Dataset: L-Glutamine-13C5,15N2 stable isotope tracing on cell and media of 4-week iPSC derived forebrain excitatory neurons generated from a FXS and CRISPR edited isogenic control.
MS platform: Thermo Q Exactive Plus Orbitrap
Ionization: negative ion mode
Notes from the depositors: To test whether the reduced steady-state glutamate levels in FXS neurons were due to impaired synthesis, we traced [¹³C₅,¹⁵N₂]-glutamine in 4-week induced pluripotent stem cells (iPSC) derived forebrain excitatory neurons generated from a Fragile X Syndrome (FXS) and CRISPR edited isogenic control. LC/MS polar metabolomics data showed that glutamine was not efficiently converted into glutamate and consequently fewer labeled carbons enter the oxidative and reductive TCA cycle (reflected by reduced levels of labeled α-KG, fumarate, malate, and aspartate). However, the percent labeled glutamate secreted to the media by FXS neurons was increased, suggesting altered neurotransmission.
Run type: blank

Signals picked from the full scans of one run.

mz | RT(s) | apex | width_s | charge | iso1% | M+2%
254.104 | 475 | 5.6e5 | 9 | - | - | -
311.169 | 475 | 9.2e5 | 32 | 1 | 27 | -
316.115 | 476 | 3.4e6 | 20 | - | - | -
501.179 | 476 | 2.3e6 | 19 | - | - | -
295.043 | 476 | 2.1e6 | 10 | 1 | 10 | 10
196.072 | 476 | 1.2e6 | 18 | - | - | -
325.184 | 476 | 8.1e5 | 34 | 1 | 28 | -
95.012 | 477 | 2.0e6 | 23 | - | - | -
75.007 | 477 | 1.8e6 | 7 | - | - | -
72.992 | 477 | 1.8e6 | 20 | - | - | -
87.039 | 477 | 1.1e6 | 6 | - | - | -
159.029 | 477 | 6.1e5 | 30 | - | - | -
314.303 | 477 | 5.9e5 | 7 | - | - | -
177.040 | 477 | 5.8e5 | 13 | - | - | -
161.045 | 479 | 2.3e7 | 31 | 1 | 7 | 1
87.007 | 479 | 4.1e6 | 27 | 1 | 5 | -
359.120 | 479 | 3.4e6 | 25 | 1 | 13 | 4
149.089 | 479 | 3.2e6 | 11 | - | - | -
651.242 | 479 | 1.5e6 | 17 | - | - | -
97.028 | 479 | 1.3e6 | 32 | - | - | -
88.039 | 479 | 8.8e5 | 17 | - | - | -
131.078 | 479 | 7.0e5 | 10 | - | - | -
336.107 | 479 | 6.6e5 | 13 | - | - | -
281.027 | 479 | 4.2e6 | 10 | 1 | 9 | -
313.129 | 479 | 3.9e6 | 12 | - | - | -
314.126 | 480 | 4.1e8 | 11 | 1 | 7 | 2
194.083 | 480 | 8.8e7 | 13 | 1 | 2 | 1
113.023 | 480 | 3.5e7 | 30 | 1 | 5 | -
89.023 | 480 | 2.8e7 | 15 | 1 | 3 | -
179.055 | 480 | 2.7e7 | 27 | 1 | 7 | 1
101.023 | 480 | 1.7e7 | 30 | 1 | 5 | -
181.084 | 480 | 1.4e7 | 11 | 1 | 7 | -
269.133 | 480 | 9.4e6 | 11 | 1 | 7 | -
313.123 | 480 | 9.4e6 | 11 | - | - | -
85.028 | 480 | 7.6e6 | 27 | 1 | 4 | -
119.034 | 480 | 7.1e6 | 23 | 1 | 5 | -
143.034 | 480 | 7.0e6 | 23 | - | - | -
131.034 | 480 | 3.9e6 | 18 | - | - | -
193.079 | 480 | 2.4e6 | 11 | - | - | -
149.044 | 480 | 2.2e6 | 17 | 1 | 7 | -
125.023 | 480 | 2.0e6 | 11 | 1 | 13 | -
176.059 | 480 | 1.7e6 | 14 | - | - | -
136.064 | 480 | 1.4e6 | 11 | - | - | -
73.028 | 480 | 1.3e6 | 18 | - | - | -
193.086 | 480 | 1.3e6 | 13 | - | - | -
225.061 | 480 | 1.2e6 | 18 | - | - | -
76.969 | 480 | 1.2e6 | 170 | - | - | -
78.531 | 480 | 1.0e6 | 13 | - | - | -
173.089 | 480 | 1.0e6 | 11 | - | - | -
99.007 | 480 | 9.6e5 | 32 | - | - | -
312.119 | 480 | 6.4e5 | 11 | - | - | -
95.979 | 480 | 5.9e5 | 104 | - | - | -
118.053 | 480 | 5.6e5 | 11 | - | - | -
71.012 | 482 | 2.2e7 | 15 | 1 | 4 | -
629.259 | 482 | 1.5e7 | 11 | 1 | 14 | 3
94.979 | 482 | 9.1e6 | 55 | - | - | -
107.035 | 482 | 3.9e6 | 6 | - | - | -
116.070 | 482 | 2.4e6 | 13 | - | - | -
134.061 | 482 | 2.2e6 | 6 | - | - | -
83.012 | 482 | 2.0e6 | 24 | - | - | -
75.007 | 482 | 2.0e6 | 8 | - | - | -
636.248 | 482 | 1.1e6 | 13 | - | - | -
314.107 | 482 | 2.8e6 | 11 | - | - | -
314.111 | 483 | 2.3e6 | 10 | - | - | -
628.257 | 483 | 9.7e5 | 11 | - | - | -
637.245 | 483 | 3.6e6 | 13 | 1 | 14 | -
195.050 | 484 | 1.8e7 | 14 | 1 | 7 | -
457.182 | 484 | 7.2e5 | 14 | - | - | -
296.102 | 484 | 5.7e5 | 14 | - | - | -
502.175 | 485 | 8.6e6 | 19 | 1 | 15 | -
85.028 | 486 | 5.1e6 | 6 | - | - | -
114.055 | 486 | 1.3e6 | 23 | - | - | -
518.170 | 486 | 6.9e5 | 10 | - | - | -
383.100 | 486 | 2.2e6 | 11 | - | - | -
416.141 | 486 | 6.7e5 | 8 | - | - | -
552.225 | 486 | 6.5e5 | 4 | 1 | 17 | -
382.104 | 486 | 5.6e5 | 11 | - | - | -
332.136 | 487 | 1.5e7 | 9 | 1 | 8 | 2
116.034 | 487 | 2.7e6 | 18 | 1 | 5 | -
152.065 | 487 | 1.4e6 | 8 | - | - | -
152.077 | 487 | 9.8e5 | 16 | - | - | -
489.189 | 487 | 6.5e5 | 10 | - | - | -
192.087 | 487 | 6.4e5 | 18 | - | - | -
236.077 | 488 | 5.8e6 | 17 | - | - | -
146.045 | 489 | 8.6e6 | 6 | - | - | -
152.072 | 490 | 2.3e8 | 13 | 1 | 0 | 1
134.061 | 490 | 1.5e7 | 13 | - | - | -
151.068 | 490 | 6.1e6 | 13 | - | - | -
107.035 | 490 | 4.0e6 | 4 | - | - | -
151.075 | 490 | 3.5e6 | 14 | - | - | -
581.222 | 490 | 1.5e6 | 10 | 1 | 18 | 5
87.039 | 490 | 1.2e6 | 11 | - | - | -
107.078 | 490 | 1.1e6 | 14 | - | - | -
118.040 | 490 | 1.1e6 | 6 | - | - | -
157.051 | 490 | 1.0e6 | 4 | - | - | -
133.051 | 490 | 9.9e5 | 17 | - | - | -
176.056 | 490 | 9.5e5 | 30 | - | - | -
159.067 | 490 | 7.7e5 | 4 | - | - | -
186.078 | 490 | 7.0e5 | 18 | - | - | -
116.050 | 490 | 6.9e5 | 14 | - | - | -
118.050 | 490 | 6.4e5 | 33 | - | - | -
132.045 | 490 | 6.3e5 | 13 | - | - | -
237.081 | 490 | 5.8e5 | 15 | - | - | -
147.067 | 490 | 5.7e5 | 4 | - | - | -
93.008 | 490 | 5.5e5 | 4 | - | - | -
589.207 | 490 | 6.9e5 | 10 | 1 | 22 | -
134.048 | 491 | 2.4e7 | 13 | - | - | -
85.028 | 491 | 1.5e6 | 8 | - | - | -
107.035 | 491 | 8.2e5 | 6 | - | - | -
133.045 | 491 | 5.7e5 | 16 | - | - | -
454.138 | 492 | 2.3e6 | 10 | 1 | 18 | -
453.141 | 492 | 6.0e5 | 10 | - | - | -
114.055 | 493 | 1.5e6 | 63 | - | - | -
174.054 | 493 | 7.3e5 | 24 | - | - | -
222.098 | 493 | 3.0e6 | 12 | 1 | 8 | -
327.135 | 493 | 1.5e6 | 16 | - | - | -
266.088 | 494 | 4.4e7 | 13 | 1 | 10 | 2
146.045 | 494 | 1.4e7 | 10 | 1 | 6 | -
116.070 | 494 | 2.8e6 | 229 | - | - | -
104.034 | 494 | 1.4e6 | 13 | - | - | -
84.044 | 494 | 6.4e5 | 14 | - | - | -
533.184 | 496 | 1.5e6 | 7 | 1 | 21 | 7
441.150 | 496 | 8.0e5 | 12 | 1 | 17 | 3
106.040 | 497 | 6.1e6 | 7 | 1 | 8 | -
107.035 | 497 | 3.1e6 | 11 | - | - | -
145.051 | 497 | 1.5e6 | 16 | 1 | 10 | -
132.056 | 497 | 1.5e6 | 19 | - | - | -
130.040 | 497 | 9.3e5 | 20 | - | - | -
122.035 | 497 | 9.0e5 | 13 | - | - | -
148.051 | 497 | 7.2e5 | 20 | - | - | -
121.051 | 497 | 6.6e5 | 14 | - | - | -
92.024 | 497 | 6.5e5 | 23 | - | - | -
134.035 | 497 | 6.2e5 | 16 | - | - | -
171.067 | 497 | 6.1e5 | 14 | - | - | -
136.050 | 497 | 6.0e5 | 14 | - | - | -
608.205 | 497 | 2.0e6 | 10 | 1 | 24 | 7
341.109 | 499 | 2.9e6 | 13 | 1 | 13 | -
131.035 | 499 | 7.2e5 | 11 | - | - | -
193.035 | 500 | 1.4e6 | 16 | - | - | -
494.190 | 500 | 3.4e6 | 14 | - | - | -
578.195 | 501 | 7.0e5 | 11 | - | - | -
106.040 | 503 | 5.1e6 | 13 | - | - | -
265.083 | 503 | 2.1e6 | 13 | - | - | -
107.035 | 506 | 1.8e6 | 6 | - | - | -
94.979 | 509 | 7.5e6 | 6 | - | - | -
88.039 | 509 | 6.3e5 | 17 | - | - | -
152.001 | 510 | 6.7e5 | 12 | - | - | -
104.034 | 511 | 1.7e7 | 7 | - | - | -
284.099 | 513 | 2.2e6 | 13 | 1 | 10 | 2
152.059 | 514 | 8.3e6 | 10 | - | - | -
74.023 | 514 | 3.9e6 | 12 | 1 | 2 | -
151.062 | 514 | 1.4e6 | 10 | - | - | -
107.065 | 514 | 8.4e5 | 10 | - | - | -
105.037 | 516 | 5.6e5 | 13 | - | - | -
231.060 | 516 | 7.1e5 | 14 | 1 | 8 | -
94.979 | 517 | 7.4e6 | 9 | - | - | -
278.001 | 519 | 5.9e5 | 14 | - | - | -
136.043 | 524 | 8.0e5 | 12 | - | - | -
94.979 | 526 | 6.9e6 | 13 | - | - | -
106.040 | 526 | 3.5e6 | 19 | - | - | -
469.204 | 526 | 2.7e6 | 10 | 1 | 21 | 4
237.091 | 530 | 3.8e7 | 3 | 1 | 8 | 4
367.105 | 530 | 2.9e6 | 3 | 1 | 14 | -
417.155 | 530 | 1.9e6 | 4 | - | - | -
328.046 | 530 | 1.2e6 | 4 | - | - | -
215.032 | 530 | 1.2e6 | 6 | 1 | 8 | -
366.109 | 530 | 6.7e5 | 4 | - | - | -
91.029 | 533 | 9.7e5 | 32 | - | - | -
131.035 | 533 | 6.7e5 | 7 | - | - | -
136.050 | 533 | 6.0e5 | 7 | - | - | -
237.091 | 533 | 5.5e6 | 3 | 1 | 8 | -
367.106 | 533 | 8.2e5 | 3 | - | - | -
172.957 | 536 | 1.8e6 | 74 | - | - | -
154.946 | 538 | 5.8e5 | 74 | - | - | -
147.029 | 546 | 1.2e6 | 20 | 1 | 7 | -
191.019 | 546 | 1.2e6 | 20 | 1 | 7 | -
87.007 | 546 | 9.6e5 | 26 | - | - | -
129.018 | 546 | 9.5e5 | 20 | - | - | -
116.927 | 549 | 4.2e6 | 6 | - | - | -
237.091 | 549 | 3.6e6 | 3 | 1 | 8 | -
194.905 | 549 | 9.7e5 | 6 | - | - | -
367.105 | 549 | 7.2e5 | 4 | - | - | -
131.035 | 549 | 6.9e5 | 6 | - | - | -
112.039 | 552 | 2.7e6 | 28 | 1 | 5 | -
190.017 | 552 | 9.4e5 | 29 | - | - | -
239.016 | 558 | 2.0e6 | 12 | 1 | 6 | 9
307.151 | 565 | 1.2e7 | 12 | 1 | 13 | 2
187.108 | 565 | 1.0e6 | 13 | - | - | -
329.133 | 565 | 6.0e5 | 14 | 1 | 13 | -
94.979 | 574 | 6.0e6 | 20 | - | - | -
179.055 | 575 | 5.9e6 | 12 | 1 | 6 | 1
133.013 | 577 | 7.6e5 | 42 | 1 | 6 | -
401.070 | 578 | 2.4e6 | 10 | 1 | 14 | 8
183.974 | 582 | 7.0e5 | 12 | 1 | 4 | 10
135.029 | 590 | 8.2e5 | 14 | 1 | 5 | -
281.108 | 590 | 7.3e5 | 13 | 1 | 14 | 5
91.029 | 590 | 7.0e5 | 7 | - | - | -
335.157 | 595 | 1.2e7 | 11 | 1 | 13 | 2
215.115 | 595 | 1.7e6 | 13 | 1 | 9 | -
469.204 | 598 | 7.8e6 | 13 | 1 | 20 | 4
101.023 | 598 | 2.1e6 | 111 | - | - | -
114.055 | 598 | 1.2e6 | 68 | - | - | -
307.151 | 600 | 1.8e7 | 13 | 1 | 13 | 2
94.979 | 600 | 5.2e6 | 4 | - | - | -
187.108 | 600 | 4.2e6 | 13 | 1 | 9 | -
263.161 | 600 | 1.4e6 | 13 | 1 | 11 | 2
615.310 | 600 | 2.1e6 | 9 | 1 | 26 | 6
94.979 | 604 | 5.5e6 | 10 | - | - | -
145.097 | 605 | 1.7e6 | 16 | 1 | 7 | -
217.119 | 605 | 6.8e5 | 16 | 1 | 11 | -
199.969 | 614 | 2.5e6 | 12 | 1 | 4 | 10
440.133 | 616 | 1.4e6 | 10 | 1 | 20 | 3
219.562 | 616 | 5.8e5 | 12 | 1 | 3 | -
172.957 | 624 | 2.0e6 | 26 | - | - | -
154.946 | 624 | 6.4e5 | 26 | - | - | -
94.979 | 630 | 5.1e6 | 25 | - | - | -
88.987 | 630 | 1.9e6 | 4 | - | - | -
313.004 | 631 | 1.3e6 | 18 | 1 | 6 | 3
110.969 | 633 | 5.5e5 | 4 | - | - | -
210.972 | 636 | 9.4e5 | 13 | - | - | -
200.965 | 636 | 8.8e5 | 9 | - | - | -
91.029 | 636 | 7.7e5 | 51 | - | - | -
110.969 | 636 | 7.1e5 | 7 | - | - | -
288.950 | 636 | 2.0e6 | 12 | - | - | -
220.939 | 636 | 6.0e5 | 9 | - | - | -
88.987 | 637 | 1.1e7 | 12 | 1 | 2 | 1
131.035 | 637 | 5.9e5 | 6 | - | - | -
96.959 | 640 | 3.1e6 | 4 | - | - | -
165.040 | 643 | 1.4e6 | 28 | 1 | 6 | -
114.055 | 643 | 1.2e6 | 7 | - | - | -
209.030 | 643 | 7.8e5 | 28 | 1 | 7 | -
118.941 | 643 | 6.5e5 | 20 | - | - | -
216.909 | 646 | 2.1e6 | 13 | - | - | -
96.959 | 647 | 4.8e7 | 9 | 1 | 0 | 5
194.927 | 647 | 1.2e7 | 10 | - | - | -
196.923 | 647 | 1.0e6 | 9 | - | - | -
138.970 | 647 | 1.0e6 | 14 | - | - | -
174.937 | 649 | 1.7e6 | 12 | - | - | -
131.035 | 649 | 6.8e5 | 7 | - | - | -
91.029 | 650 | 7.4e5 | 9 | - | - | -
191.019 | 653 | 7.1e5 | 7 | - | - | -
252.915 | 653 | 7.1e5 | 4 | - | - | -
94.979 | 660 | 5.3e6 | 10 | - | - | -
307.151 | 660 | 2.8e6 | 17 | 1 | 13 | 2
91.029 | 666 | 8.3e5 | 19 | - | - | -
131.035 | 666 | 6.8e5 | 6 | - | - | -
154.946 | 666 | 6.3e5 | 284 | - | - | -
136.051 | 666 | 5.6e5 | 12 | - | - | -
106.040 | 681 | 6.8e6 | 15 | - | - | -
136.051 | 682 | 7.8e5 | 12 | - | - | -
94.979 | 685 | 5.1e6 | 31 | - | - | -
106.040 | 691 | 8.6e6 | 12 | - | - | -
107.035 | 691 | 4.2e6 | 64 | 1 | 5 | -
109.039 | 691 | 2.9e6 | 23 | - | - | -
132.056 | 691 | 2.0e6 | 64 | - | - | -
91.029 | 691 | 1.6e6 | 23 | 1 | 6 | -
131.035 | 691 | 1.2e6 | 61 | 1 | 8 | -
136.051 | 691 | 1.0e6 | 25 | 1 | 7 | -
92.024 | 691 | 9.5e5 | 61 | - | - | -
120.056 | 691 | 8.9e5 | 64 | 1 | 6 | -
157.051 | 691 | 8.4e5 | 62 | 1 | 10 | -
105.045 | 691 | 7.7e5 | 88 | - | - | -
133.051 | 691 | 7.7e5 | 62 | - | - | -
171.067 | 691 | 7.6e5 | 62 | 1 | 11 | -
159.067 | 691 | 6.9e5 | 64 | - | - | -
175.062 | 691 | 6.6e5 | 62 | - | - | -
150.066 | 691 | 6.4e5 | 62 | - | - | -
108.019 | 691 | 5.6e5 | 61 | - | - | -
107.024 | 692 | 7.3e5 | 49 | - | - | -
90.008 | 692 | 5.9e5 | 64 | - | - | -
147.067 | 692 | 5.5e5 | 64 | - | - | -
106.040 | 701 | 8.3e6 | 22 | - | - | -
240.871 | 708 | 6.7e5 | 35 | - | - | -
91.029 | 714 | 1.4e6 | 54 | - | - | -
136.051 | 714 | 9.5e5 | 7 | - | - | -
136.051 | 719 | 9.6e5 | 9 | - | - | -
94.979 | 727 | 5.1e6 | 25 | - | - | -
136.050 | 729 | 6.3e5 | 6 | - | - | -
136.050 | 733 | 7.1e5 | 6 | - | - | -
106.040 | 735 | 5.5e6 | 12 | - | - | -
136.050 | 740 | 8.4e5 | 10 | - | - | -
94.979 | 750 | 5.5e6 | 20 | - | - | -
154.061 | 750 | 7.6e5 | 81 | - | - | -
145.097 | 753 | 2.0e7 | 19 | 1 | 0 | -
116.927 | 753 | 1.3e6 | 33 | - | - | -
146.100 | 753 | 1.3e6 | 16 | 1 | 6 | -
313.186 | 753 | 9.6e5 | 24 | - | - | -
319.064 | 753 | 6.2e5 | 20 | - | - | -
185.090 | 753 | 5.9e5 | 22 | - | - | -
106.040 | 756 | 8.3e6 | 20 | 1 | 6 | -
148.051 | 756 | 1.2e6 | 23 | 1 | 7 | -
118.040 | 756 | 9.0e5 | 88 | 1 | 6 | -
163.062 | 756 | 9.0e5 | 23 | 1 | 6 | -
121.051 | 756 | 8.1e5 | 25 | - | - | -
130.040 | 756 | 8.1e5 | 23 | - | - | -
124.050 | 756 | 5.7e5 | 23 | - | - | -
145.051 | 758 | 2.1e6 | 23 | 1 | 6 | -
91.029 | 758 | 1.5e6 | 12 | - | - | -
122.035 | 758 | 1.3e6 | 23 | 1 | 6 | -
131.035 | 758 | 1.2e6 | 23 | 1 | 7 | 27
136.050 | 758 | 1.0e6 | 13 | 1 | 8 | -
134.035 | 758 | 1.0e6 | 23 | 1 | 7 | -
94.979 | 771 | 5.9e6 | 13 | - | - | -
136.050 | 782 | 8.8e5 | 7 | - | - | -
307.151 | 782 | 7.3e5 | 24 | - | - | -
173.104 | 784 | 1.4e7 | 23 | 1 | 7 | -
131.081 | 784 | 3.1e6 | 23 | 1 | 6 | -
369.198 | 785 | 1.9e6 | 17 | - | - | -
94.979 | 787 | 5.6e6 | 16 | - | - | -
195.086 | 788 | 1.2e6 | 30 | - | - | -
115.075 | 788 | 5.9e5 | 411 | - | - | -
136.050 | 791 | 9.4e5 | 16 | - | - | -
94.979 | 800 | 5.3e6 | 7 | - | - | -
106.040 | 801 | 6.5e6 | 33 | - | - | -
172.957 | 805 | 2.0e6 | 293 | - | - | -
94.979 | 807 | 5.3e6 | 15 | - | - | -
91.029 | 808 | 1.1e6 | 15 | - | - | -
136.051 | 817 | 7.4e5 | 7 | - | - | -
94.979 | 820 | 5.1e6 | 7 | - | - | -
91.029 | 830 | 1.3e6 | 17 | - | - | -
136.051 | 830 | 9.9e5 | 16 | - | - | -
91.029 | 840 | 1.6e6 | 7 | - | - | -
106.040 | 842 | 8.7e6 | 10 | - | - | -
132.056 | 850 | 2.5e6 | 41 | 1 | 9 | -
120.056 | 850 | 1.1e6 | 41 | - | - | -
106.040 | 856 | 1.0e7 | 7 | - | - | -
94.979 | 856 | 5.4e6 | 39 | - | - | -
107.035 | 858 | 5.0e6 | 41 | - | - | -
109.040 | 858 | 3.8e6 | 46 | 1 | 5 | -
83.024 | 858 | 3.0e6 | 41 | - | - | -
91.029 | 858 | 1.9e6 | 38 | - | - | -
122.035 | 858 | 1.7e6 | 41 | - | - | -
92.024 | 858 | 1.3e6 | 41 | - | - | -
82.028 | 858 | 1.1e6 | 48 | - | - | -
121.051 | 858 | 1.1e6 | 41 | - | - | -
157.051 | 858 | 1.0e6 | 39 | - | - | -
130.040 | 858 | 9.7e5 | 41 | - | - | -
159.067 | 858 | 8.7e5 | 41 | - | - | -
150.066 | 858 | 8.1e5 | 41 | - | - | -
123.055 | 858 | 7.9e5 | 57 | - | - | -
81.044 | 858 | 7.7e5 | 67 | - | - | -
82.040 | 858 | 7.0e5 | 48 | - | - | -
90.008 | 858 | 6.8e5 | 41 | - | - | -
125.035 | 858 | 5.8e5 | 23 | - | - | -
118.040 | 859 | 1.1e6 | 41 | 1 | 7 | -
133.051 | 859 | 9.6e5 | 41 | 1 | 7 | -
105.045 | 859 | 9.3e5 | 46 | 1 | 10 | -
108.019 | 859 | 7.4e5 | 41 | - | - | -
145.051 | 866 | 2.6e6 | 41 | 1 | 8 | -
131.035 | 866 | 1.7e6 | 39 | 1 | 7 | -
148.051 | 866 | 1.6e6 | 41 | - | - | -
136.051 | 866 | 1.4e6 | 39 | - | - | -
134.035 | 866 | 1.4e6 | 41 | - | - | -
163.062 | 866 | 1.2e6 | 41 | 1 | 9 | -
107.024 | 866 | 1.0e6 | 41 | - | - | -
175.062 | 866 | 9.4e5 | 41 | - | - | -
171.067 | 866 | 9.0e5 | 41 | - | - | -
124.051 | 866 | 8.6e5 | 41 | - | - | -
95.024 | 866 | 8.1e5 | 42 | - | - | -
93.008 | 866 | 7.9e5 | 16 | - | - | -
110.035 | 866 | 7.2e5 | 41 | - | - | -
162.066 | 866 | 7.2e5 | 41 | - | - | -
147.067 | 866 | 6.8e5 | 41 | - | - | -
149.046 | 866 | 6.6e5 | 41 | - | - | -
189.078 | 866 | 6.6e5 | 41 | - | - | -
99.019 | 866 | 6.5e5 | 46 | - | - | -
186.078 | 866 | 6.4e5 | 41 | - | - | -
187.062 | 866 | 6.4e5 | 39 | - | - | -
160.051 | 866 | 6.1e5 | 41 | - | - | -
107.043 | 866 | 5.8e5 | 41 | - | - | -
91.029 | 888 | 1.2e6 | 10 | - | - | -
136.051 | 888 | 8.5e5 | 15 | - | - | -
94.979 | 892 | 5.4e6 | 9 | - | - | -
94.979 | 903 | 5.1e6 | 12 | - | - | -
91.029 | 904 | 7.7e5 | 10 | 1 | 6 | -
107.035 | 910 | 2.5e6 | 28 | - | - | -
145.051 | 910 | 1.1e6 | 16 | - | - | -
122.035 | 910 | 8.3e5 | 26 | - | - | -
136.051 | 910 | 6.7e5 | 7 | - | - | -
131.035 | 910 | 6.2e5 | 13 | - | - | -
94.979 | 926 | 5.1e6 | 22 | - | - | -
106.040 | 937 | 7.2e6 | 9 | 1 | 6 | -
107.035 | 937 | 4.0e6 | 19 | - | - | -
109.040 | 937 | 3.0e6 | 19 | - | - | -
145.051 | 937 | 1.8e6 | 17 | 1 | 7 | -
122.035 | 937 | 1.4e6 | 19 | - | - | -
136.051 | 937 | 1.2e6 | 19 | - | - | -
163.062 | 937 | 9.6e5 | 19 | - | - | -
121.051 | 937 | 8.6e5 | 19 | - | - | -
107.024 | 937 | 7.4e5 | 19 | - | - | -
157.051 | 937 | 7.4e5 | 17 | - | - | -
175.062 | 937 | 6.7e5 | 19 | - | - | -
108.019 | 937 | 6.3e5 | 19 | - | - | -
90.008 | 937 | 5.8e5 | 17 | - | - | -
91.029 | 942 | 1.6e6 | 19 | - | - | -
131.035 | 942 | 1.2e6 | 17 | - | - | -
133.051 | 942 | 7.6e5 | 19 | - | - | -
130.040 | 942 | 7.3e5 | 19 | - | - | -
159.067 | 942 | 7.2e5 | 17 | - | - | -
171.067 | 942 | 6.8e5 | 19 | 1 | 12 | -
94.979 | 949 | 4.7e6 | 9 | - | - | -
94.979 | 955 | 4.9e6 | 15 | - | - | -
136.051 | 961 | 9.0e5 | 12 | 1 | 7 | -
131.035 | 962 | 9.5e5 | 9 | 1 | 8 | -
115.075 | 965 | 6.4e5 | 73 | - | - | -
131.035 | 966 | 5.8e5 | 4 | - | - | -
94.979 | 969 | 4.6e6 | 12 | - | - | -
136.051 | 975 | 6.7e5 | 9 | - | - | -
194.905 | 979 | 3.9e6 | 29 | - | - | -
195.905 | 979 | 6.3e5 | 28 | 1 | 8 | -
91.029 | 981 | 9.4e5 | 17 | - | - | -
136.051 | 981 | 6.9e5 | 7 | 1 | 7 | -
100.984 | 984 | 1.2e6 | 9 | - | - | -
